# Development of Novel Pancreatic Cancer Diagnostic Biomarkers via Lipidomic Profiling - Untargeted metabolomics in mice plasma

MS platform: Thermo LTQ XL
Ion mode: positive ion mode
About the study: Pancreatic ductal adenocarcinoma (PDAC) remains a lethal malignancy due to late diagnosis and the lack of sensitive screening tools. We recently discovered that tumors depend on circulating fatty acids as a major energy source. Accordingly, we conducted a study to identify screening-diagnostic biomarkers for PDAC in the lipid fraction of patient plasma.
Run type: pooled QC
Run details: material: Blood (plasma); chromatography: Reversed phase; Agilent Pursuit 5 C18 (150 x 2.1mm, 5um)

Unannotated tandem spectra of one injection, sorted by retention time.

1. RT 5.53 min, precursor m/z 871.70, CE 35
mass: [447.43]
ab: [1.000]

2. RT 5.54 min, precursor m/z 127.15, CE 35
mass: [56.93, 70.98, 80.84, 82.96, 84.89, 94.84, 98.89, 99.96, 108.93, 126.96]
ab: [0.040, 0.023, 0.077, 0.035, 0.173, 0.068, 0.053, 0.023, 1.000, 0.037]

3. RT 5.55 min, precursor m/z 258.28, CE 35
mass: [82.90, 83.95, 84.94, 96.92, 98.96, 102.96, 110.95, 112.93, 122.93, 126.84, 169.04, 185.09, 187.13, 197.08, 199.13, 201.04, 214.90, 225.09, 227.16, 230.26, 239.16, 240.21, 241.27]
ab: [0.175, 0.042, 0.433, 0.176, 0.077, 0.040, 0.076, 0.032, 0.023, 0.020, 0.025, 0.067, 0.040, 0.051, 0.031, 0.100, 0.070, 0.035, 0.020, 0.046, 0.162, 1.000, 0.136]

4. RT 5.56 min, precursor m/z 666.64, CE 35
mass: [242.22, 425.15, 563.61, 647.65]
ab: [1.000, 0.043, 0.074, 0.026]

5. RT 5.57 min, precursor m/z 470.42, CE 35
mass: [213.19, 240.17, 245.06, 247.13, 255.31, 281.23, 284.19, 285.13, 306.54, 312.55, 329.19, 330.33, 334.39, 366.46, 367.47, 368.44, 369.47, 370.42, 377.45, 385.59, 401.49, 409.33, 411.16, 413.14, 414.45, 415.36, 424.72, 425.38, 428.70, 437.39, 438.56, 441.47, 443.29, 451.50, 452.44, 453.51]
ab: [0.066, 0.074, 0.065, 0.172, 0.071, 0.083, 0.069, 0.061, 0.070, 0.088, 0.711, 0.068, 0.342, 1.000, 0.439, 0.246, 0.127, 0.066, 0.071, 0.071, 0.183, 0.112, 0.165, 0.061, 0.057, 0.057, 0.088, 0.451, 0.072, 0.065, 0.125, 0.059, 0.057, 0.555, 0.348, 0.267]

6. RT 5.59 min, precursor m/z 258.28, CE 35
mass: [82.90, 83.93, 84.95, 85.99, 96.89, 98.00, 98.90, 110.86, 113.04, 122.85, 185.05, 201.17, 215.09, 226.42, 230.30, 239.41, 240.23, 241.27]
ab: [0.186, 0.023, 0.517, 0.028, 0.245, 0.023, 0.101, 0.097, 0.027, 0.028, 0.070, 0.023, 0.040, 0.023, 0.027, 0.103, 1.000, 0.180]

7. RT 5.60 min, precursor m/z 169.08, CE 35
mass: [80.83, 108.79, 141.01, 151.03]
ab: [0.128, 0.540, 1.000, 0.039]

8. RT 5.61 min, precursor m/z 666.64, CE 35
mass: [242.22, 425.27, 563.60, 586.50, 647.70]
ab: [1.000, 0.033, 0.022, 0.052, 0.042]

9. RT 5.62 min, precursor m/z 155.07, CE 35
mass: [80.83, 108.82, 126.97, 137.06]
ab: [0.105, 1.000, 0.891, 0.051]

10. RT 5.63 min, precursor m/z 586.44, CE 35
mass: [474.42, 475.52, 530.44, 531.41]
ab: [0.469, 0.030, 1.000, 0.050]

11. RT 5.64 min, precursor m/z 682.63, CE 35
mass: [258.27, 280.30, 281.01, 424.41, 425.20]
ab: [0.086, 0.037, 0.281, 0.112, 1.000]

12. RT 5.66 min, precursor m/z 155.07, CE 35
mass: [80.90, 98.89, 108.86, 126.89, 137.00]
ab: [0.108, 0.024, 1.000, 0.900, 0.057]
